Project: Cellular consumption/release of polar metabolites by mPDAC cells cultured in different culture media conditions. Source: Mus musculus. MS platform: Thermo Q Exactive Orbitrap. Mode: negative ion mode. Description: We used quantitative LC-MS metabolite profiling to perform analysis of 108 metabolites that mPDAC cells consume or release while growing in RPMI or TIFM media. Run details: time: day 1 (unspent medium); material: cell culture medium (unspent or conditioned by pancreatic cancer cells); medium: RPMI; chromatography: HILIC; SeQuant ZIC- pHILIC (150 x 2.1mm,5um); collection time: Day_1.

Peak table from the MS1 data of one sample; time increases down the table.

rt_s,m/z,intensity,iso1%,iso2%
672,175.986,3.0e4,-,-
673,572.794,5.4e4,-,-
673,450.090,3.3e4,-,-
673,194.998,2.0e4,-,-
674,414.849,1.9e5,-,-
674,194.955,5.0e4,-,-
674,401.073,4.1e4,-,-
674,104.004,3.1e4,-,-
674,180.901,2.1e4,-,-
674,139.981,2.0e4,-,-
674,662.408,2.0e4,-,-
674,423.932,1.9e4,-,-
674,260.912,1.7e4,-,-
676,132.947,6.2e4,-,-
676,200.945,6.1e4,-,-
676,158.926,5.6e4,-,-
676,719.775,2.9e4,-,-
676,926.722,2.8e4,-,-
676,199.949,2.8e4,-,-
676,433.859,2.3e4,-,-
676,755.809,2.1e4,-,-
676,115.995,2.0e4,-,-
676,652.761,1.8e4,-,-
677,98.975,2.1e5,-,-
677,216.930,1.8e5,-,-
677,608.841,1.5e5,-,-
677,180.953,8.0e4,-,-
677,730.765,4.8e4,-,-
677,828.743,4.7e4,-,-
677,804.798,4.4e4,-,-
677,496.866,4.3e4,-,-
677,684.838,4.3e4,-,-
677,669.802,2.9e4,-,-
677,718.792,2.9e4,-,-
677,556.834,2.8e4,-,-
677,152.928,2.4e4,-,-
677,398.889,2.3e4,-,-
677,126.020,2.3e4,-,-
677,904.740,2.3e4,-,-
677,782.815,2.1e4,-,-
677,188.457,1.8e4,-,-
678,118.952,1.9e5,-,-
678,140.978,8.6e4,-,-
678,706.820,8.5e4,-,-
678,178.941,4.5e4,-,-
678,212.891,3.3e4,-,-
678,767.782,2.8e4,-,-
678,106.014,2.6e4,-,-
678,826.779,2.5e4,-,-
678,73.233,2.3e4,-,-
678,620.814,2.3e4,-,-
678,103.016,1.9e4,-,-
679,96.967,2.1e5,-,-
679,586.859,1.3e5,-,-
679,103.004,1.0e5,-,-
679,201.977,7.6e4,-,-
679,392.907,5.9e4,-,-
679,638.144,3.8e4,-,-
679,424.025,3.7e4,-,-
679,199.001,3.7e4,-,-
679,816.770,3.6e4,-,-
679,806.761,2.9e4,-,-
679,159.597,2.3e4,-,-
679,294.400,2.0e4,-,-
679,336.878,1.9e4,-,-
679,178.886,1.8e4,-,-
680,194.939,1.7e5,-,-
680,137.021,7.7e4,-,-
680,197.897,5.0e4,-,-
680,278.923,4.3e4,-,-
680,326.063,4.2e4,-,-
680,681.777,2.4e4,-,-
680,902.776,2.3e4,-,-
680,159.477,2.1e4,-,-
682,510.863,2.1e5,-,-
682,534.808,6.9e4,-,-
682,458.856,5.0e4,-,-
682,194.922,2.9e4,-,-
682,729.784,2.4e4,-,-
682,423.938,2.4e4,-,-
682,294.874,2.3e4,-,-
682,187.043,2.0e4,-,-
682,583.797,1.9e4,-,-
683,632.787,7.2e4,-,-
683,123.990,1.9e4,-,-
683,135.020,1.9e4,-,-
683,287.175,1.7e4,-,-
684,630.824,5.9e4,-,-
684,242.992,3.5e4,-,-
684,116.026,2.5e4,-,-
684,208.206,2.3e4,-,-
684,469.733,2.1e4,-,-
684,578.816,2.0e4,-,-
684,107.935,1.8e4,-,-
685,332.984,9.9e4,-,-
685,356.930,7.8e4,-,-
685,532.845,6.1e4,-,-
685,230.993,4.6e4,-,-
685,492.826,4.6e4,-,-
685,159.537,4.5e4,-,-
685,234.003,3.8e4,-,-
685,198.919,3.4e4,-,-
685,728.800,3.4e4,-,-
685,469.207,2.7e4,-,-
685,350.359,2.2e4,-,-
685,516.025,2.2e4,-,-
686,115.004,7.6e4,-,-
686,258.952,3.3e4,-,-
686,118.015,3.3e4,-,-
686,395.849,3.0e4,-,-
686,378.889,2.9e4,-,-
686,237.010,2.2e4,-,-
686,283.050,2.2e4,-,-
686,138.055,1.8e4,-,-
688,96.979,7.5e4,-,-
688,74.024,6.9e4,-,-
688,498.848,2.5e4,-,-
688,182.022,2.3e4,-,-
689,137.034,1.7e5,-,-
689,76.971,9.7e4,-,-
689,137.036,8.9e4,-,-
689,137.045,7.2e4,-,-
689,137.014,7.2e4,-,-
689,434.868,6.4e4,-,-
689,358.889,4.4e4,-,-
689,137.037,3.9e4,-,-
689,518.823,2.6e4,-,-
689,169.987,2.4e4,-,-
689,662.406,1.9e4,-,-
689,156.950,1.8e4,-,-
690,276.963,1.2e5,-,-
690,412.860,7.4e4,-,-
690,137.016,5.1e4,-,-
690,137.012,4.9e4,-,-
690,454.842,4.7e4,-,-
690,319.974,4.6e4,-,-
690,472.826,4.0e4,-,-
690,438.857,2.5e4,-,-
690,574.801,2.2e4,-,-
690,336.879,2.2e4,-,-
690,374.875,1.9e4,-,-
690,753.660,1.8e4,-,-
691,320.970,1.6e5,-,-
691,312.984,1.4e5,-,-
691,325.080,7.0e4,-,-
691,336.890,6.3e4,-,-
691,137.043,5.4e4,-,-
691,398.948,4.1e4,-,-
691,394.036,3.8e4,-,-
691,205.054,2.6e4,-,-
691,75.000,2.2e4,-,-
691,324.083,2.1e4,-,-
691,222.064,1.9e4,-,-
693,96.978,1.2e5,-,-
693,315.882,8.0e4,-,-
693,396.959,4.2e4,-,-
693,388.973,3.2e4,-,-
693,396.995,3.0e4,-,-
693,280.912,3.0e4,-,-
693,143.072,2.0e4,-,-
694,296.059,7.4e4,-,-
694,115.004,6.8e4,-,-
694,316.879,6.6e4,-,-
694,256.919,5.7e4,-,-
694,430.870,5.2e4,-,-
694,285.021,4.9e4,-,-
694,299.017,3.2e4,-,-
694,452.827,3.0e4,-,-
694,456.849,3.0e4,-,-
694,362.999,2.9e4,-,-
694,356.864,2.7e4,-,-
694,265.044,2.5e4,-,-
694,554.828,2.3e4,-,-
694,353.892,2.2e4,-,-
694,490.837,2.1e4,-,-
694,390.962,1.8e4,-,-
695,236.904,1.8e5,-,-
695,410.870,1.7e5,19,-
695,392.860,1.4e5,20,-
695,318.981,1.3e5,-,-
695,255.914,1.1e5,-,-
695,355.013,8.8e4,-,-
695,256.912,7.6e4,-,-
695,274.874,6.1e4,-,-
695,296.871,5.1e4,-,-
695,283.032,4.6e4,-,-
695,310.995,4.0e4,-,-
695,428.881,3.9e4,-,-
695,434.817,3.0e4,-,-
695,174.939,2.8e4,-,-
695,454.817,2.2e4,-,-
695,436.868,1.9e4,-,-
696,374.850,1.2e5,20,-
696,488.848,4.8e4,-,-
696,470.838,3.8e4,-,-
696,238.912,2.8e4,-,-
696,198.993,2.6e4,-,-
696,436.806,2.6e4,-,-
696,260.982,2.1e4,-,-
696,352.853,2.0e4,-,-
696,749.056,1.9e4,-,-
696,159.597,1.8e4,-,-
697,361.010,5.3e4,-,-
697,317.985,4.0e4,-,-
697,368.915,3.9e4,-,-
697,240.007,3.7e4,-,-
697,133.993,2.6e4,-,-
697,662.398,2.3e4,-,-
697,273.925,1.9e4,-,-
697,100.005,1.9e4,-,-
697,133.698,1.8e4,-,-
697,138.020,1.8e4,-,-
699,76.971,1.1e5,-,-
699,433.138,8.3e4,-,-
699,531.115,4.4e4,-,-
699,553.096,4.0e4,-,-
699,424.023,3.2e4,-,-
699,156.937,3.1e4,-,-
699,335.030,2.5e4,-,-
699,629.094,2.2e4,-,-
699,267.109,2.1e4,-,-
699,360.013,1.7e4,-,-
700,412.028,4.3e4,-,-
700,255.094,2.4e4,-,-
700,316.889,2.1e4,-,-
700,160.951,1.9e4,-,-
701,173.106,4.7e4,-,-
701,123.990,1.9e4,-,-
702,580.103,6.7e4,-,-
702,108.030,2.8e4,-,-
703,241.003,1.2e5,-,-
703,245.127,5.8e4,-,-
703,638.125,2.7e4,-,-
703,174.940,2.4e4,-,-
703,113.037,2.4e4,-,-
703,487.859,2.1e4,-,-
703,651.075,2.0e4,-,-
705,235.915,7.1e4,-,-
705,254.930,5.2e4,-,-
705,176.952,4.5e4,-,-
705,357.142,3.0e4,-,-
705,139.977,2.2e4,-,-
705,355.904,1.9e4,-,-
706,390.872,1.3e5,-,-
706,176.945,7.6e4,-,-
706,335.104,3.2e4,-,-
706,338.890,2.3e4,-,-
706,327.073,2.2e4,-,-
707,152.987,1.8e5,-,-
707,455.120,4.7e4,-,-
707,372.861,3.3e4,-,-
707,416.868,2.2e4,-,-
707,220.901,2.0e4,-,-
707,161.010,1.8e4,-,-
707,182.998,1.8e4,-,-
708,294.882,5.1e4,-,-
708,314.890,4.8e4,-,-
708,564.838,1.8e4,-,-
709,175.948,1.3e5,-,-
709,313.893,1.1e5,14,-
709,486.860,7.2e4,-,-
709,195.073,6.6e4,-,-
709,152.003,2.8e4,-,-
709,265.150,1.8e4,-,-
711,504.870,1.2e5,-,-
711,265.975,1.0e5,-,-
711,329.142,1.0e5,-,-
711,158.945,6.8e4,-,-
711,356.901,5.9e4,-,-
711,115.005,5.3e4,-,-
711,272.934,4.1e4,-,-
711,410.880,3.0e4,-,-
711,163.026,2.9e4,-,-
711,606.227,2.5e4,-,-
711,186.986,2.0e4,-,-
711,157.052,1.9e4,-,-
712,254.923,1.7e5,-,-
712,409.882,6.3e4,-,-
712,94.984,4.7e4,-,-
712,582.849,4.0e4,-,-
712,468.849,3.1e4,-,-
712,391.871,3.0e4,-,-
712,436.040,2.4e4,-,-
712,167.014,2.4e4,-,-
712,260.912,2.3e4,-,-
712,314.123,2.1e4,-,-
712,444.904,2.1e4,-,-
712,138.021,1.9e4,-,-
712,423.933,1.9e4,-,-
712,285.975,1.8e4,-,-
713,474.051,5.6e4,24,-
713,236.912,5.0e4,-,-
713,236.990,4.1e4,-,-
713,159.535,3.6e4,-,-
713,307.119,2.9e4,-,-
713,203.058,2.7e4,-,-
713,552.028,2.4e4,-,-
713,127.949,2.3e4,-,-
713,147.041,2.0e4,-,-
713,471.122,1.8e4,-,-
713,523.381,1.8e4,-,-
714,96.978,2.0e5,-,-
714,350.912,1.2e5,-,-
714,396.073,1.0e5,16,-
714,298.096,1.0e5,18,-
714,271.936,5.6e4,27,-
714,311.171,4.9e4,-,-
714,434.879,3.1e4,-,-
714,78.958,3.0e4,-,-
714,456.087,2.1e4,-,-
715,325.187,3.5e4,-,-
715,512.856,2.3e4,-,-
717,76.971,1.7e5,-,-
717,180.054,1.3e5,-,-
717,505.870,4.9e4,52,-
717,167.999,2.7e4,-,-
717,312.939,2.6e4,-,-
718,156.983,1.3e5,-,-
718,343.953,4.5e4,-,-
718,425.084,4.5e4,-,-
718,234.961,3.9e4,-,-
718,369.950,2.8e4,-,-
718,314.968,2.7e4,-,-
718,553.823,2.3e4,-,-
718,439.942,2.1e4,-,-
718,865.175,2.0e4,-,-
718,164.037,2.0e4,-,-
718,192.025,2.0e4,-,-
718,423.939,1.8e4,-,-
719,136.041,5.1e4,-,-
719,361.964,3.0e4,-,-
719,196.930,2.9e4,-,-
719,236.931,2.7e4,-,-
719,335.027,2.1e4,-,-
719,175.037,1.9e4,-,-
719,297.155,1.8e4,-,-
719,360.872,1.7e4,-,-
720,137.942,7.6e4,-,-
720,77.015,5.5e4,-,-
720,116.036,3.2e4,-,-
720,291.972,2.5e4,-,-
720,227.131,2.1e4,-,-
720,179.036,1.8e4,-,-
721,135.946,1.8e5,-,-
721,94.978,5.9e4,-,-
721,265.044,4.4e4,-,-
721,538.112,3.5e4,-,-
721,277.966,3.3e4,-,-
721,424.017,3.1e4,-,-
721,638.126,2.9e4,-,-
721,386.147,2.8e4,-,-
721,265.150,2.6e4,-,-
721,134.866,2.5e4,-,-
721,229.954,2.3e4,-,-
721,177.042,2.0e4,-,-
721,214.941,2.0e4,-,-
723,184.063,3.7e4,-,-
723,285.124,2.3e4,-,-
723,233.976,1.9e4,-,-
723,163.989,1.9e4,-,-
723,144.031,1.7e4,-,-
724,692.083,3.2e4,-,-
724,132.869,2.8e4,-,-
724,127.012,2.5e4,-,-
724,254.942,2.0e4,-,-
724,119.036,1.8e4,-,-
725,442.142,5.1e4,-,-
725,236.923,2.1e4,-,-
725,192.921,1.9e4,-,-
725,160.951,1.8e4,-,-
726,614.104,3.0e4,-,-
726,264.122,2.3e4,-,-
727,219.564,9.3e4,-,-
727,260.894,3.4e4,-,-
727,339.203,2.1e4,-,-
729,350.097,5.6e4,-,-
729,302.003,3.2e4,-,-
729,310.011,3.0e4,-,-
729,122.010,2.9e4,-,-
729,255.883,2.6e4,-,-
729,116.960,2.1e4,-,-
729,86.025,1.8e4,-,-
730,96.978,2.1e5,-,-
730,276.104,1.4e5,-,-
730,80.917,5.4e4,-,-
730,424.046,2.9e4,-,-
730,159.031,2.2e4,-,-
730,189.078,2.1e4,-,-
730,170.993,2.0e4,-,-
730,257.927,1.9e4,-,-
731,91.031,3.8e4,-,-
731,118.999,3.6e4,-,-
731,499.153,3.2e4,-,-
731,485.137,3.0e4,-,-
731,264.910,2.0e4,-,-
731,112.987,1.7e4,-,-
732,76.971,2.0e5,-,-
732,221.033,1.5e5,-,-
732,149.010,8.0e4,-,-
732,231.943,4.7e4,-,-
